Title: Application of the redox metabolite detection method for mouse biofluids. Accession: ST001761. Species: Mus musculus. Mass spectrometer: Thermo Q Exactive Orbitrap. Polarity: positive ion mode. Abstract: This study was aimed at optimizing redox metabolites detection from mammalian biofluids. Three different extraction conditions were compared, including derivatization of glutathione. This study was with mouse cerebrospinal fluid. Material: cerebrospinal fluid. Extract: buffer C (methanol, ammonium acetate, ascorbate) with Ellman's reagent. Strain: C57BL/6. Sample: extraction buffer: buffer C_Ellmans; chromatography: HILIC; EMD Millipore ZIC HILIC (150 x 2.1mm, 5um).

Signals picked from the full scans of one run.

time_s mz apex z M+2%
249 836.766 3.1e4 - -
249 203.143 3.0e4 - -
249 256.175 2.8e4 - -
249 131.085 2.7e4 - -
250 232.081 9.6e4 - -
250 191.067 4.2e4 - -
250 269.107 3.6e4 - -
250 242.284 2.7e4 - -
252 413.772 5.8e4 - -
252 154.050 3.3e4 - -
252 127.112 2.1e4 - -
252 832.237 2.0e4 - -
253 414.066 5.7e4 - -
253 157.097 4.5e4 - -
253 178.035 3.8e4 - -
253 160.133 3.5e4 - -
253 336.023 2.9e4 - -
253 126.091 1.9e4 - -
253 197.117 1.9e4 - -
255 445.107 5.7e4 - -
255 413.927 5.0e4 - -
255 293.174 4.3e4 - -
255 135.080 4.1e4 - -
255 397.981 4.0e4 - -
255 99.055 3.4e4 - -
255 103.751 2.8e4 - -
255 136.039 2.6e4 - -
255 686.199 2.5e4 - -
255 157.122 2.4e4 - -
255 172.097 2.3e4 - -
255 122.096 2.2e4 - -
255 279.180 2.1e4 - -
256 413.960 1.2e5 - -
256 759.218 3.1e4 - -
256 220.177 2.8e4 - -
256 308.279 2.6e4 - -
256 220.182 2.3e4 - -
256 121.101 2.2e4 - -
256 139.086 1.9e4 - -
258 143.106 3.2e4 - -
258 181.122 2.8e4 - -
258 275.257 2.5e4 - -
258 277.179 2.1e4 - -
258 111.055 2.0e4 - -
259 413.910 5.4e4 - -
259 144.175 2.6e4 - -
259 79.021 2.5e4 - -
259 338.034 2.2e4 - -
259 103.626 2.0e4 - -
261 414.223 1.2e5 - -
261 414.099 6.4e4 - -
261 251.070 2.7e4 - -
261 169.086 2.4e4 - -
261 128.070 2.2e4 - -
262 91.054 3.6e4 - -
262 612.180 3.3e4 - -
262 217.107 2.7e4 - -
262 127.075 2.7e4 - -
262 139.015 2.3e4 - -
262 395.993 2.3e4 - -
264 232.169 4.4e4 - -
264 98.984 4.3e4 - -
264 186.185 3.8e4 - -
264 332.005 3.4e4 - -
264 185.117 2.7e4 - -
265 103.500 1.2e5 - -
265 350.986 7.2e4 - -
265 89.995 7.2e4 - -
265 90.108 2.9e4 - -
265 300.201 2.4e4 - -
267 89.997 8.9e4 - -
267 445.034 5.1e4 - -
267 90.107 2.7e4 - -
267 195.138 2.1e4 - -
267 193.122 2.1e4 - -
268 124.039 6.9e4 - -
268 229.235 4.9e4 - -
268 332.999 3.4e4 - -
268 81.045 3.0e4 - -
268 208.190 2.4e4 - -
269 383.993 1.2e5 - -
269 287.087 5.0e4 - -
269 685.202 4.2e4 - -
269 268.190 2.4e4 - -
269 221.138 2.0e4 - -
271 108.044 4.5e4 - -
271 120.044 3.6e4 - -
271 103.955 3.2e4 - -
271 271.092 3.2e4 - -
271 120.089 3.2e4 - -
271 178.131 2.9e4 - -
272 157.170 1.0e5 - -
272 199.983 8.0e4 - -
272 335.006 5.1e4 - -
272 123.080 2.6e4 - -
272 112.039 2.3e4 - -
272 138.091 2.3e4 - -
272 125.107 2.1e4 - -
274 352.989 6.2e4 - -
274 202.107 5.8e4 - -
274 138.055 3.6e4 - -
274 226.097 3.5e4 - -
274 168.011 3.0e4 - -
274 154.086 2.7e4 - -
274 319.020 2.7e4 - -
274 109.101 2.6e4 - -
274 200.055 2.5e4 - -
275 127.039 5.4e4 - -
275 155.081 3.0e4 - -
275 180.102 2.0e4 - -
277 215.102 5.4e4 - -
277 174.076 4.2e4 - -
277 217.082 4.1e4 - -
277 149.013 3.7e4 - -
277 404.235 3.6e4 - -
277 473.320 3.3e4 - -
277 214.071 2.6e4 - -
277 127.086 2.6e4 - -
277 118.086 2.2e4 - -
278 822.752 5.3e4 - -
278 173.092 4.8e4 - -
278 90.546 4.8e4 - -
278 556.441 4.4e4 - -
278 186.076 4.3e4 - -
278 243.061 4.2e4 - -
278 438.060 4.1e4 - -
278 210.133 3.8e4 - -
278 794.721 3.7e4 - -
278 473.049 2.6e4 - -
278 170.117 2.1e4 - -
280 876.800 1.0e5 1 -
280 202.034 7.1e4 - -
280 90.548 6.3e4 - -
280 848.768 5.0e4 1 -
280 166.072 4.9e4 - -
280 864.798 3.1e4 - -
280 169.133 2.8e4 - -
280 333.299 2.8e4 - -
280 489.361 2.8e4 - -
280 212.164 2.7e4 - -
280 227.175 2.6e4 - -
281 392.287 1.1e5 - -
281 345.086 8.8e4 - -
281 74.098 6.6e4 - -
281 242.222 5.5e4 - -
281 459.974 5.1e4 - -
281 900.799 4.4e4 - -
281 796.736 3.9e4 - -
281 836.767 3.8e4 - -
281 355.116 3.6e4 - -
281 169.122 3.6e4 - -
281 476.005 2.8e4 - -
281 398.047 2.6e4 - -
281 116.071 2.5e4 - -
281 115.063 2.5e4 - -
281 225.196 2.4e4 - -
281 372.319 2.3e4 - -
281 422.383 2.3e4 - -
281 79.021 2.3e4 - -
281 654.565 2.1e4 - -
283 190.050 4.2e4 - -
283 820.737 3.7e4 - -
283 851.786 3.5e4 - -
283 490.401 3.2e4 - -
283 314.146 2.9e4 - -
283 129.066 2.8e4 - -
283 601.522 2.7e4 - -
283 452.394 2.6e4 - -
283 142.086 2.6e4 - -
284 417.237 2.8e4 - -
284 879.817 2.8e4 - -
284 362.211 2.8e4 - -
284 127.050 2.3e4 - -
284 191.128 2.2e4 - -
284 682.595 2.1e4 - -
286 164.067 2.4e4 - -
286 208.190 2.1e4 - -
287 416.111 3.4e4 - -
287 172.141 2.6e4 - -
287 203.143 2.6e4 - -
287 862.783 2.5e4 - -
287 337.143 2.4e4 - -
289 422.337 4.2e4 - -
289 118.065 3.3e4 - -
289 405.300 3.1e4 - -
289 211.169 2.8e4 - -
289 346.310 2.7e4 - -
289 103.956 2.2e4 - -
290 475.952 4.1e4 - -
290 824.767 4.0e4 - -
290 143.107 3.6e4 - -
290 181.122 2.6e4 - -
291 193.083 1.3e5 - -
291 203.055 3.6e4 - -
291 317.149 2.7e4 - -
291 336.105 2.4e4 - -
293 158.090 4.9e4 - -
293 287.087 2.9e4 - -
293 140.118 2.4e4 - -
294 424.363 7.6e4 - -
294 708.486 6.1e4 - -
294 432.237 4.3e4 - -
294 169.170 4.0e4 - -
294 252.123 3.7e4 - -
294 279.180 3.5e4 - -
294 103.054 3.1e4 - -
294 271.038 3.0e4 - -
294 464.144 2.9e4 - -
294 205.137 2.8e4 - -
294 107.070 2.4e4 - -
294 123.080 2.3e4 - -
296 308.117 8.6e4 - -
296 157.061 7.0e4 - -
296 878.813 5.9e4 - -
296 628.550 5.4e4 - -
296 199.116 4.0e4 - -
296 601.522 3.5e4 - -
296 354.123 3.4e4 - -
296 242.284 2.7e4 - -
296 278.247 2.5e4 - -
296 225.196 2.3e4 - -
296 285.071 2.3e4 - -
297 436.931 1.2e5 - -
297 111.081 1.0e5 - -
297 850.783 6.2e4 - -
297 572.085 4.6e4 - -
297 426.209 4.2e4 - -
297 359.108 4.1e4 - -
297 370.431 3.8e4 - -
297 178.118 3.3e4 - -
297 229.199 2.5e4 - -
299 453.074 7.0e4 - -
299 140.079 6.7e4 - -
299 496.938 6.6e4 - -
299 154.097 5.4e4 - -
299 818.930 5.3e4 - -
299 782.959 3.4e4 - -
299 169.085 3.4e4 - -
299 527.435 2.9e4 - -
299 493.120 2.7e4 - -
299 329.159 2.4e4 - -
300 438.378 8.9e4 - -
300 437.080 8.5e4 - -
300 326.378 4.8e4 - -
300 229.154 4.7e4 - -
300 175.116 3.0e4 - -
300 91.054 3.0e4 - -
300 154.050 2.6e4 - -
300 214.071 2.2e4 - -
302 417.053 4.8e4 - -
302 410.187 3.1e4 - -
302 314.146 2.3e4 - -
303 301.048 1.1e5 - -
303 102.055 6.7e4 - -
303 183.101 3.2e4 - -
303 810.752 3.1e4 - -
303 600.467 2.9e4 - -
303 319.284 2.6e4 - -
303 159.157 2.5e4 - -
303 682.596 2.2e4 - -
305 544.032 5.3e4 - -
305 301.139 4.8e4 - -
305 906.842 3.7e4 - -
305 712.643 3.5e4 - -
305 852.796 2.9e4 - -
305 118.086 2.6e4 - -
305 626.533 2.3e4 - -
306 535.265 4.7e4 - -
306 439.381 2.8e4 - -
306 901.802 2.7e4 - -
306 417.238 2.1e4 - -
308 904.830 7.7e4 1 -
308 286.185 6.4e4 - -
308 577.413 5.0e4 - -
308 614.482 4.9e4 - -
308 759.220 2.9e4 - -
308 483.408 2.9e4 - -
308 170.117 2.3e4 - -
309 183.149 8.6e4 - -
309 449.348 4.6e4 - -
309 127.087 4.1e4 - -
309 224.083 4.0e4 - -
309 752.513 3.8e4 - -
309 239.175 3.7e4 - -
309 444.032 3.7e4 - -
309 393.286 3.6e4 - -
309 289.273 3.6e4 - -
309 804.941 3.3e4 - -
309 186.076 3.1e4 - -
309 109.101 2.4e4 - -
309 343.113 2.4e4 - -
309 252.159 2.4e4 - -
311 241.128 9.4e4 - -
311 364.341 4.8e4 - -
311 334.338 3.3e4 - -
311 496.420 2.8e4 - -
312 231.097 1.1e5 - -
312 684.612 4.6e4 - -
312 153.091 4.2e4 - -
312 830.902 4.1e4 - -
312 354.124 3.8e4 - -
312 875.786 3.5e4 - -
312 220.182 2.8e4 - -
312 182.165 2.7e4 - -
312 253.179 2.3e4 - -
314 308.279 4.1e4 - -
314 168.123 3.9e4 - -
314 74.060 2.4e4 - -
315 352.123 4.0e4 - -
315 422.383 3.9e4 - -
315 665.465 3.8e4 - -
315 510.311 3.7e4 - -
315 173.119 3.4e4 - -
315 215.066 3.4e4 - -
315 315.164 3.2e4 - -
315 397.181 3.0e4 - -
315 158.190 3.0e4 - -
316 112.050 1.1e5 - -
316 143.154 7.1e4 - -
316 232.081 6.3e4 - -
316 518.432 5.7e4 - -
316 425.287 5.2e4 - -
316 846.903 5.1e4 - -
316 214.253 4.2e4 - -
316 364.136 3.6e4 - -
316 275.258 3.3e4 - -
316 202.071 3.0e4 - -
316 271.038 2.7e4 - -
316 224.185 2.6e4 - -
316 685.202 2.2e4 - -
318 374.105 4.0e4 - -
318 228.098 3.7e4 - -
318 476.005 3.6e4 - -
318 182.104 3.3e4 - -
318 658.509 3.1e4 - -
318 273.071 2.6e4 - -
318 344.227 2.4e4 - -
319 159.028 4.2e4 - -
319 172.141 2.7e4 - -
319 932.857 2.7e4 - -
321 142.086 3.2e4 - -
321 249.206 2.3e4 - -
322 449.349 5.1e4 - -
322 378.357 4.5e4 - -
322 270.315 3.4e4 - -
322 125.096 2.4e4 - -
322 280.162 2.3e4 - -
322 293.195 2.2e4 - -
322 140.107 2.1e4 - -
322 200.201 2.0e4 - -
324 853.889 4.5e4 - -
324 174.095 4.1e4 - -
324 337.144 3.9e4 - -
324 75.093 3.1e4 - -
324 277.237 2.3e4 - -
324 143.118 2.1e4 - -
325 854.886 4.4e4 - -
325 250.092 2.7e4 - -
325 333.299 2.4e4 - -
325 144.175 2.1e4 - -
327 630.048 8.6e4 - -
328 838.912 1.2e5 - -
328 129.066 6.4e4 - -
328 284.331 4.5e4 - -
328 489.360 3.5e4 - -
328 256.175 3.3e4 - -
328 242.222 2.5e4 - -
328 150.128 2.3e4 - -
328 439.382 2.3e4 - -
330 437.345 8.3e4 - -
330 111.055 7.4e4 - -
330 393.286 5.4e4 - -
330 312.362 5.4e4 - -
330 533.387 4.4e4 - -
330 225.196 3.8e4 - -
330 252.123 3.0e4 - -
330 473.102 2.9e4 - -
330 188.129 2.9e4 - -
330 319.284 2.8e4 - -
330 168.138 2.6e4 - -
330 107.070 2.6e4 - -
330 131.118 2.4e4 - -
330 332.005 2.3e4 - -
330 153.066 2.2e4 - -
331 145.170 1.1e5 - -
331 460.269 8.6e4 - -
331 273.253 3.8e4 - -
331 211.169 3.6e4 - -
331 149.013 3.5e4 - -
331 322.258 3.2e4 - -
331 140.118 3.1e4 - -
331 165.062 3.0e4 - -
331 138.091 2.7e4 - -
331 115.112 2.7e4 - -
331 360.977 2.7e4 - -
331 410.186 2.5e4 - -
331 540.447 2.5e4 - -
331 120.044 1.9e4 - -
333 184.181 8.1e4 - -
333 322.295 7.4e4 - -
